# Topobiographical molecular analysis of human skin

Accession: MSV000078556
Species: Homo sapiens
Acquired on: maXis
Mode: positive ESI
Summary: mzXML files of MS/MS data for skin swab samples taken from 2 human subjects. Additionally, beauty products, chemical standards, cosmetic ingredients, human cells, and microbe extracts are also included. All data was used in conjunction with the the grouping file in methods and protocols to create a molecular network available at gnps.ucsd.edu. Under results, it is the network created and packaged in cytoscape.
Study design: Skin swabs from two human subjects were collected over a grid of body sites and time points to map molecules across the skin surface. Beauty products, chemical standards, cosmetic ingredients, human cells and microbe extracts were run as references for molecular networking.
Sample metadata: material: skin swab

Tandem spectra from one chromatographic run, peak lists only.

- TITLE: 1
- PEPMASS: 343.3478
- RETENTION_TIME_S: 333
peak_mz|RA
95.084|21
105.032|94
106.035|23
115.049|20
117.071|20
121.062|20
125.099|22
154.933|21
155.084|21
163.075|100
164.079|51
166.080|20
186.226|25
191.178|20
193.124|23
210.054|24
246.226|21
255.231|45
256.234|24
282.276|62
283.272|36
293.198|18
296.346|22
307.256|23
311.217|38
330.073|22
340.716|23
341.134|55

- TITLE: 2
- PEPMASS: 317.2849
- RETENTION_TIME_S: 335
peak_mz|RA
95.085|22
107.086|14
109.099|13
111.116|20
123.118|12
125.094|23
133.102|21
141.128|23
149.058|100
150.061|12
153.126|11
155.143|28
161.132|15
165.128|20
165.167|14
167.139|14
169.121|22
169.158|14
175.146|17
221.193|12
245.225|25
253.252|23
257.203|11
263.235|36
264.245|18
279.225|11
281.248|40
299.257|24

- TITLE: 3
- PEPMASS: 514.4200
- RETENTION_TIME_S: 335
peak_mz|RA
107.086|8
116.096|8
117.090|12
133.084|18
153.088|8
171.174|17
176.004|8
191.180|8
209.158|12
215.201|29
221.135|10
222.143|13
232.124|9
239.145|8
259.228|23
267.165|8
310.205|8
354.265|8
359.289|9
370.764|9
371.225|24
430.217|8
453.347|11
497.170|8
497.367|100
498.372|31
499.078|8
499.375|20

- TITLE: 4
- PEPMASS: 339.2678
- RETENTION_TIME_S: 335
peak_mz|RA
107.090|16
125.095|21
155.141|15
163.079|24
186.218|17
191.081|21
221.113|12
224.124|19
232.108|18
260.211|16
263.199|21
263.228|18
279.190|15
289.172|20
299.167|14
301.164|22
303.193|17
311.102|15
317.182|14
317.294|16
318.187|16
321.257|14
337.104|100
337.193|12
337.236|83
337.274|17

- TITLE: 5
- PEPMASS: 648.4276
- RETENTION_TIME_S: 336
peak_mz|RA
133.085|8
177.112|12
205.144|6
215.199|8
217.120|5
227.129|9
230.117|5
255.159|8
259.231|8
260.237|6
337.105|13
397.903|6
415.233|24
425.252|10
443.258|17
469.729|5
497.369|5
517.246|6
595.358|5
596.344|9
613.361|17
614.353|10
629.441|35
629.551|5
630.447|10
631.449|6
645.301|6
646.473|100

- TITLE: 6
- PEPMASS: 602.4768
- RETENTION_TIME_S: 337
peak_mz|RA
110.107|12
133.086|18
177.115|21
189.113|19
215.205|13
222.147|14
227.127|57
259.225|15
265.170|12
336.285|14
353.220|12
383.801|14
397.224|27
399.238|43
413.258|30
415.235|20
431.266|12
459.291|16
568.323|13
569.330|41
570.334|17
583.350|38
584.350|17
585.420|100
586.425|44
587.341|17
587.427|18
591.443|14

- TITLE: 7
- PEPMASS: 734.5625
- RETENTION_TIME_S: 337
peak_mz|RA
116.064|20
117.088|20
127.151|18
140.083|24
161.134|19
174.050|22
177.111|20
185.129|19
199.101|18
215.194|36
226.075|19
227.123|20
291.219|26
303.252|20
349.198|22
373.219|20
425.317|19
462.244|19
463.265|20
485.308|24
525.285|20
569.295|23
695.436|19
715.513|35
717.499|100
718.460|24
725.466|19
732.553|95

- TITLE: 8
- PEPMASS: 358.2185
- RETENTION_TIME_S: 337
peak_mz|RA
105.033|28
107.048|7
116.056|5
125.061|5
129.066|6
130.049|8
133.065|6
136.081|6
143.080|6
144.079|6
146.107|7
147.075|6
159.036|5
161.094|23
162.100|10
163.074|39
177.110|5
190.061|5
191.106|100
192.110|25
226.219|7
260.995|5
281.154|5
311.165|5
321.241|5
331.220|5
347.178|6
356.348|11

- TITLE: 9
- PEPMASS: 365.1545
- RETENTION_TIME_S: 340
peak_mz|RA
102.087|81
103.053|74
120.097|89
203.121|74
213.168|81
227.141|70
235.135|70
249.258|81
264.203|74
267.149|81
290.184|74
329.214|85
331.206|74
346.191|70
363.156|100

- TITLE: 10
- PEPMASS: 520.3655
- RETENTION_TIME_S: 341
peak_mz|RA
98.983|17
99.044|17
104.106|100
105.074|17
105.114|19
117.090|25
125.000|44
133.087|32
143.087|17
147.101|18
149.044|18
163.076|32
164.075|29
166.085|18
184.073|93
189.111|17
213.113|17
260.051|17
309.263|19
311.228|20
315.197|17
337.279|17
338.170|17
384.229|23
417.239|19
503.323|27
516.708|19
517.317|21

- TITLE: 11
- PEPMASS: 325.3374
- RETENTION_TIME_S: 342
peak_mz|RA
93.071|13
97.076|21
97.101|13
98.089|14
103.075|12
111.089|12
121.067|15
125.107|14
129.086|12
135.118|13
137.138|12
141.161|13
153.127|12
154.128|20
163.139|12
183.150|13
265.252|23
267.266|31
276.094|12
281.299|39
282.302|17
285.279|100
286.286|33
303.286|27
307.220|16
308.236|12
310.303|14
313.224|15

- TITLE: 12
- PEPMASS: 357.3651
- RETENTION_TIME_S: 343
peak_mz|RA
105.033|4
106.037|4
113.083|4
147.118|3
163.076|31
178.984|3
205.144|3
245.222|3
256.301|3
259.170|3
261.184|3
275.160|3
275.239|3
296.296|100
296.353|4
296.747|3
297.303|11
314.245|4
319.134|4
326.680|3
328.666|4
338.309|3
339.249|4
340.289|4
341.292|4
355.282|5
355.368|4

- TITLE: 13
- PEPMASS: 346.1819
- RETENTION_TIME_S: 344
peak_mz|RA
91.054|4
99.056|5
105.034|8
105.069|4
119.050|10
128.991|5
143.068|5
145.037|5
148.113|4
149.061|21
150.065|4
151.075|5
153.061|4
163.075|16
164.078|11
165.077|4
191.877|4
212.021|5
259.208|4
278.043|4
280.941|4
286.130|4
291.224|4
327.226|4
330.211|4
343.371|6
344.353|100

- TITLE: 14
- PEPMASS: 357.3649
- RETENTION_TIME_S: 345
peak_mz|RA
105.032|5
113.038|4
123.044|4
135.120|3
156.076|3
163.074|26
164.083|3
199.151|3
219.058|3
220.954|4
225.108|3
245.148|3
257.094|4
269.246|9
270.127|3
296.294|100
297.134|3
297.293|17
314.294|3
317.187|4
323.125|4
323.253|3
355.362|6

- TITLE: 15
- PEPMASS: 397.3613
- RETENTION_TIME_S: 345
peak_mz|RA
95.088|3
296.294|100
297.297|14

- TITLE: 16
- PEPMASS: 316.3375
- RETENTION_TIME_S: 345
peak_mz|RA
92.057|7
95.086|7
105.034|14
109.100|7
111.115|16
115.859|9
123.123|7
148.910|9
149.021|7
149.062|59
150.060|6
173.117|8
177.089|8
185.010|9
209.015|7
212.197|7
223.060|7
253.191|9
259.170|7
268.300|13
269.285|7
279.201|7
279.236|5
280.299|25
281.306|7
296.303|9
298.310|100
299.315|30

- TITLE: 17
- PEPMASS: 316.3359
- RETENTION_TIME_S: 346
peak_mz|RA
95.084|4
105.034|12
122.104|4
127.074|5
141.113|4
149.060|54
150.061|11
178.091|4
196.074|5
213.148|5
221.108|6
221.222|6
223.054|5
224.068|5
254.274|4
254.306|4
255.282|5
264.245|5
265.227|5
268.302|9
280.301|13
281.055|5
281.285|4
296.288|5
297.298|6
298.310|100
299.163|5
299.313|25

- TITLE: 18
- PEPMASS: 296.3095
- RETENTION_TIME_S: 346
peak_mz|RA
93.038|13
117.088|13
153.125|28
173.203|16
181.115|13
183.935|14
197.122|15
201.194|13
209.153|15
239.237|12
257.246|100
258.195|14
261.219|15
268.271|16
275.255|24
279.226|12
281.054|12
287.117|14
294.202|10

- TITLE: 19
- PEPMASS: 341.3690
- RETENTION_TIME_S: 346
peak_mz|RA
95.086|19
102.093|17
105.034|39
106.036|19
115.083|17
120.102|14
145.068|22
155.140|15
155.161|16
163.075|71
164.076|32
178.078|16
204.072|20
207.099|19
226.220|19
241.099|23
252.138|18
292.097|16
296.294|100
297.299|13
323.264|19
326.177|17
339.112|28

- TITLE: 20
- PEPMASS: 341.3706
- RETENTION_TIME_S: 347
peak_mz|RA
105.034|44
111.094|14
111.115|16
120.102|14
136.114|14
139.007|16
155.142|35
163.074|100
163.144|13
164.085|14
171.075|17
186.222|27
189.086|16
207.108|14
214.011|15
221.155|14
228.118|14
254.244|10
260.089|14
266.065|20
295.286|13
296.294|47
297.305|15
325.237|27

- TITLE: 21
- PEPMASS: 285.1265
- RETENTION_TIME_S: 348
peak_mz|RA
91.053|6
105.033|55
106.037|6
111.122|5
117.086|6
119.086|6
131.104|5
135.114|6
149.129|5
156.101|5
163.075|100
164.078|21
167.142|5
181.174|5
188.027|6
192.182|5
196.180|6
215.202|5
217.187|10
225.131|6
229.071|6
229.216|6
247.245|5
251.203|7
261.242|10
267.142|5
269.213|5
283.161|6

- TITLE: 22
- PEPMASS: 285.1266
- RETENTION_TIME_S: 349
peak_mz|RA
98.984|4
105.033|21
107.083|4
111.982|4
117.072|5
117.091|5
125.021|4
127.104|5
131.052|4
136.084|5
155.046|5
161.068|4
163.075|100
164.078|16
181.159|4
196.175|4
201.194|9
211.108|8
219.190|4
229.189|5
229.219|4
253.216|7
266.227|5
267.170|5
268.170|4
268.265|4
271.223|4
283.169|5

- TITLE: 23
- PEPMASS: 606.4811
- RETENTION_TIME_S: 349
peak_mz|RA
179.154|14
227.204|21
241.071|14
323.071|15
333.699|25
337.101|23
340.358|17
359.333|15
375.326|20
384.392|13
402.353|21
416.374|16
428.414|16
432.367|13
460.401|18
481.262|19
516.463|14
560.488|27
562.465|13
597.932|100
598.436|54
598.940|37
600.884|16
601.407|15
603.355|14
604.074|21
604.359|21
604.391|22

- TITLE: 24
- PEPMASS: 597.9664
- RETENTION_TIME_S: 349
peak_mz|RA
101.059|53
133.085|100
170.189|35
189.042|35
196.083|43
241.108|37
297.136|35
321.112|56
325.398|40
325.782|40
327.075|38
328.079|50
340.358|75
355.816|35
360.317|44
374.330|59
402.358|65
416.371|49
419.336|54
468.315|56
472.432|96
501.382|35
565.398|82
565.927|59
583.687|41
594.899|93
595.388|62
595.895|57

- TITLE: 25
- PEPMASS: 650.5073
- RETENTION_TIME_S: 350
peak_mz|RA
133.085|45
149.063|19
181.072|18
183.906|19
195.093|18
221.114|18
227.200|55
259.205|19
337.105|100
365.046|18
365.135|87
366.141|32
372.370|18
392.185|19
402.342|20
404.330|22
420.700|20
422.300|21
428.660|22
453.273|24
461.405|25
502.820|19
519.845|22
560.482|25
587.873|20
641.955|25
644.913|31
647.892|32

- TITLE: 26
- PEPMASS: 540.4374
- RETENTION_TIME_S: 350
peak_mz|RA
133.087|5
177.113|5
227.197|6
228.203|4
282.313|4
289.679|4
296.333|9
311.693|5
340.356|14
346.787|4
355.727|4
360.310|7
368.799|4
380.267|6
402.360|5
403.371|4
416.372|12
418.352|4
424.295|4
428.406|4
430.400|4
509.997|7
516.456|4
531.898|100
532.400|63
532.901|14
533.404|6
533.904|4

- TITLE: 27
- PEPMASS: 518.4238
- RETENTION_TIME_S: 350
peak_mz|RA
233.068|5
292.214|4
296.332|9
311.695|4
316.232|4
316.278|4
330.300|4
336.239|7
340.357|11
345.208|4
346.292|5
368.800|4
402.358|8
403.360|4
416.374|9
418.350|4
424.290|7
432.364|4
446.381|4
472.434|4
473.439|4
487.872|5
490.407|5
509.885|100
510.386|59
510.887|33
511.386|5
516.478|4

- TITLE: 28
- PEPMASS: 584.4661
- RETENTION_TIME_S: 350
peak_mz|RA
133.086|14
177.116|11
205.056|11
227.202|34
289.686|20
311.686|19
312.703|12
333.703|14
341.363|14
347.295|19
351.188|12
360.309|21
375.330|16
380.187|12
380.270|12
388.336|12
402.358|15
460.353|12
460.403|14
516.462|15
553.678|11
556.291|12
575.925|100
576.426|53
576.929|26
581.391|23
582.366|16

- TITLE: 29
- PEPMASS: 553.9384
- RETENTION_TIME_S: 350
peak_mz|RA
137.101|38
155.102|46
186.148|51
227.199|38
296.327|49
297.336|100
325.208|38
340.356|100
342.336|42
346.786|42
360.308|43
374.330|68
389.338|43
402.359|41
416.383|57
424.279|39
432.377|46
434.836|62
472.428|57
515.346|46
516.463|57
520.874|64
535.316|50
550.880|76
551.351|45
551.380|72
551.869|41
552.407|42

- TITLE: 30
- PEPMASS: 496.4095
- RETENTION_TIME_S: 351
peak_mz|RA
104.107|16
124.998|6
133.082|6
177.113|6
184.075|65
185.076|6
248.187|7
292.212|5
296.334|8
302.267|5
311.691|6
313.271|12
340.357|14
341.356|5
344.320|5
380.262|5
384.386|5
412.822|5
419.257|5
444.404|6
460.384|5
465.861|5
478.326|7
487.872|100
488.034|5
488.372|81
488.872|27
489.366|8

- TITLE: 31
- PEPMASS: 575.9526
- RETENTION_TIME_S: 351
peak_mz|RA
96.091|32
131.072|31
133.089|31
155.144|32
163.098|30
195.101|30
209.144|31
227.128|43
227.200|53
229.210|30
265.172|31
287.147|47
337.105|90
340.363|38
341.365|32
374.333|44
390.812|51
428.405|39
432.375|33
539.322|43
542.899|43
543.387|41
554.413|30
568.035|35
569.677|42
571.697|32
573.392|100
574.439|36

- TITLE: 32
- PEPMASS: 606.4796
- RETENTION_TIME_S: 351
peak_mz|RA
126.068|45
133.085|58
227.203|100
291.153|48
291.194|37
337.106|63
340.358|88
342.347|38
355.722|37
358.337|37
365.136|62
389.164|45
416.376|45
496.789|38
514.257|38
516.465|42
554.239|45
560.355|40
583.216|67
591.562|42
597.936|62
598.440|90
599.374|40
600.410|38
602.887|38
603.058|45
603.378|47
604.719|45

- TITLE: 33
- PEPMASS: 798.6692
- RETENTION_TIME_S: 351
peak_mz|RA
89.062|16
98.098|16
100.110|24
117.095|18
123.121|17
130.125|16
141.118|17
204.155|17
227.204|42
233.082|17
248.185|93
279.198|17
282.317|19
292.211|75
296.330|100
297.333|41
338.090|17
380.268|33
381.257|24
425.295|20
486.316|17
520.337|19
527.064|18
562.475|17
573.371|22
574.365|20
620.516|22
796.545|17

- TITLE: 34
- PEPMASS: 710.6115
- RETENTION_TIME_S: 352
peak_mz|RA
97.105|21
114.093|22
116.106|44
144.076|21
152.066|22
186.998|21
204.157|73
227.197|57
248.184|63
283.195|21
291.136|25
292.208|64
294.309|28
296.331|100
297.333|34
303.705|22
314.330|34
323.218|25
324.234|22
336.233|22
340.353|38
366.135|28
395.283|34
434.753|25
453.332|23
484.318|35
486.327|31
677.393|23

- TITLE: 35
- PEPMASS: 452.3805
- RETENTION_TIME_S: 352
peak_mz|RA
123.116|7
126.126|7
133.092|8
135.081|7
191.109|7
247.213|7
258.736|9
272.157|9
282.281|10
314.329|7
336.241|13
346.791|7
353.248|6
372.351|7
375.785|8
416.380|9
428.411|8
436.301|7
437.317|8
443.846|100
444.294|7
444.346|57
444.849|17
445.352|10
450.267|7
450.292|11
450.357|8
450.832|12

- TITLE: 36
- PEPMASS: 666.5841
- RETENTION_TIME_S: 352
peak_mz|RA
100.114|29
116.107|100
160.135|40
189.064|32
199.095|31
204.159|64
205.113|29
213.169|29
227.197|76
248.185|43
249.189|41
275.110|36
282.317|51
288.706|35
293.216|51
296.333|51
297.336|35
359.203|35
365.126|39
380.277|36
429.719|31
468.299|36
518.323|35
521.367|48
613.487|32
663.385|44
664.404|40
664.959|35

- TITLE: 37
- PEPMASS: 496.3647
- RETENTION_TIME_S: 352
peak_mz|RA
98.983|23
100.126|11
104.107|37
112.085|10
125.000|55
133.088|25
155.099|9
159.114|9
177.115|11
184.074|100
185.074|25
187.098|9
221.140|10
228.200|9
237.225|10
240.098|17
258.738|39
281.262|9
296.326|23
302.784|9
346.787|17
363.290|9
375.191|14
418.191|10
478.329|34
479.329|18
487.876|30
488.371|45

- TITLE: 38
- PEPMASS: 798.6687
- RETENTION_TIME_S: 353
peak_mz|RA
100.116|41
139.073|30
151.082|32
171.098|28
203.147|27
219.155|30
227.084|32
227.203|51
248.184|85
282.309|62
292.215|31
293.216|46
296.331|77
336.238|100
352.243|30
380.261|47
460.253|32
488.415|53
518.317|69
532.459|39
533.464|36
534.477|32
574.372|70
600.390|30
795.483|31
795.557|65
795.611|35
796.544|62

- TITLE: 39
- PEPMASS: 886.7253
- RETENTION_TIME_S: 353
peak_mz|RA
133.088|61
153.051|46
243.082|49
249.155|49
253.131|51
282.319|78
286.124|49
296.331|100
328.317|51
336.234|83
362.246|51
380.263|63
422.287|56
424.293|73
432.311|49
490.455|54
510.320|51
522.359|51
539.270|56
547.255|49
569.342|76
590.353|54
609.284|51
698.444|68
724.919|56
738.482|51
748.778|56
884.233|54

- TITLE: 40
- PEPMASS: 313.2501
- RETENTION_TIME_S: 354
peak_mz|RA
116.071|38
123.116|36
127.079|44
132.080|40
134.083|33
142.088|40
149.060|86
150.061|64
157.126|36
159.106|35
160.109|35
165.062|47
173.955|42
177.879|36
186.121|35
232.133|38
232.212|40
252.239|40
261.213|38
271.259|38
277.216|100
279.230|62
280.232|29
293.162|36
310.306|36
311.253|33
311.317|71

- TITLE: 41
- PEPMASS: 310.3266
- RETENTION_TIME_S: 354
peak_mz|RA
95.084|19
103.049|18
125.148|18
133.086|50
151.096|100
152.098|18
185.193|19
199.070|21
201.168|20
202.083|21
224.026|24
266.285|18
279.095|18
283.169|36
285.072|19
291.251|45
292.250|20
292.301|19
293.208|14
293.252|19
294.211|18

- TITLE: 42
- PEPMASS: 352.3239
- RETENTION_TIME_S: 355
peak_mz|RA
107.068|4
110.005|5
117.071|6
133.085|21
134.089|9
149.129|5
151.096|9
177.110|18
179.982|6
183.149|5
185.190|6
195.123|51
196.128|10
203.116|5
229.213|7
295.289|6
313.160|5
313.283|6
335.278|100
336.283|8
337.288|9

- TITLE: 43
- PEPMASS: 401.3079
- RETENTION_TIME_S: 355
peak_mz|RA
98.975|38
105.034|40
131.090|40
133.083|42
195.062|38
237.219|42
245.135|36
254.198|38
282.277|28
283.266|100
293.209|45
296.151|42
296.295|43
297.288|40
341.242|26
357.190|40
366.268|47
372.201|43
373.203|38
381.305|57
382.315|34
384.304|36
399.245|30

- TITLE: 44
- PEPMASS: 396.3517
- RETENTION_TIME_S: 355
peak_mz|RA
105.032|3
109.099|4
124.087|4
133.086|54
134.090|4
141.166|5
144.031|5
151.096|4
154.051|4
168.110|4
177.112|20
185.189|13
195.122|5
201.055|4
221.134|11
229.217|14
239.149|47
240.156|11
267.185|4
273.240|7
275.199|4
296.293|6
333.278|4
374.214|5
377.328|6
379.304|100
380.309|20
381.312|5

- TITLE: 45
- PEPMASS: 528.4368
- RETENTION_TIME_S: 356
peak_mz|RA
105.034|6
117.090|4
133.087|29
134.089|7
163.077|4
170.117|4
177.112|26
185.189|9
186.193|5
195.123|4
221.139|6
229.216|17
230.214|5
265.161|9
273.242|18
274.252|8
283.171|4
309.191|4
353.218|5
371.229|24
379.304|4
423.330|8
467.359|9
511.383|100
512.386|43
513.385|4
526.402|4
526.807|4

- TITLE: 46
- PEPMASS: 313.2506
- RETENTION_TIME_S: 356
peak_mz|RA
105.033|40
106.086|100
107.047|18
107.084|19
149.024|21
149.061|55
150.063|20
226.078|19
228.175|19
239.152|21
255.229|12
278.040|22
293.025|18
294.214|21
297.302|18
311.298|19

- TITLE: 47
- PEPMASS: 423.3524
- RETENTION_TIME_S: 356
peak_mz|RA
110.076|11
124.078|10
131.076|9
133.085|60
135.103|10
141.158|14
144.071|9
167.091|9
177.112|72
178.113|10
185.191|27
188.106|13
195.125|15
199.129|10
215.124|9
221.138|22
229.221|20
239.154|17
264.260|10
266.259|10
273.242|20
283.175|53
284.185|15
322.311|100
323.311|38
335.268|9
360.259|9
380.808|9

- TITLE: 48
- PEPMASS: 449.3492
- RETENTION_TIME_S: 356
peak_mz|RA
93.069|8
121.060|9
133.088|9
161.136|9
163.075|9
177.112|19
214.090|8
221.134|9
229.216|12
258.182|9
265.183|9
266.181|8
295.686|9
302.155|8
365.770|9
370.757|9
373.714|10
387.698|9
405.167|27
419.823|10
440.812|64
441.313|60
443.294|22
443.795|14
444.164|11
444.344|9
446.317|100
447.319|61

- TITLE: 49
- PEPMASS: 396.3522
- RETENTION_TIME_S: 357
peak_mz|RA
133.085|30
141.163|5
151.096|6
177.112|21
185.188|9
195.123|4
221.134|6
229.215|20
239.149|47
240.151|8
273.242|12
291.253|3
335.276|4
379.305|100
380.309|35
381.307|5

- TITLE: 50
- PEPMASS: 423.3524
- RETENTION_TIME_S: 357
peak_mz|RA
93.048|5
99.055|4
117.090|4
133.086|28
141.163|10
142.173|5
151.097|3
156.076|7
159.101|5
177.113|16
185.188|12
195.120|7
209.156|4
221.137|4
229.213|12
245.154|5
273.237|4
283.174|20
284.176|5
301.740|4
322.310|100
323.313|18
327.281|3
331.214|4
335.292|5
353.210|3
365.139|4
405.338|4

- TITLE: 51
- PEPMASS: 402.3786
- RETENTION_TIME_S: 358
peak_mz|RA
91.053|4
113.064|4
118.052|5
127.041|5
171.105|4
180.987|4
207.148|4
246.198|4
283.263|100
284.267|13
285.269|6
295.225|4
296.298|4
297.147|5
298.300|4
307.187|4
337.140|5
347.302|4
355.154|6
358.126|5
360.179|5
368.314|4
380.203|4
381.083|4
393.324|6
400.282|5
400.350|5
400.385|4
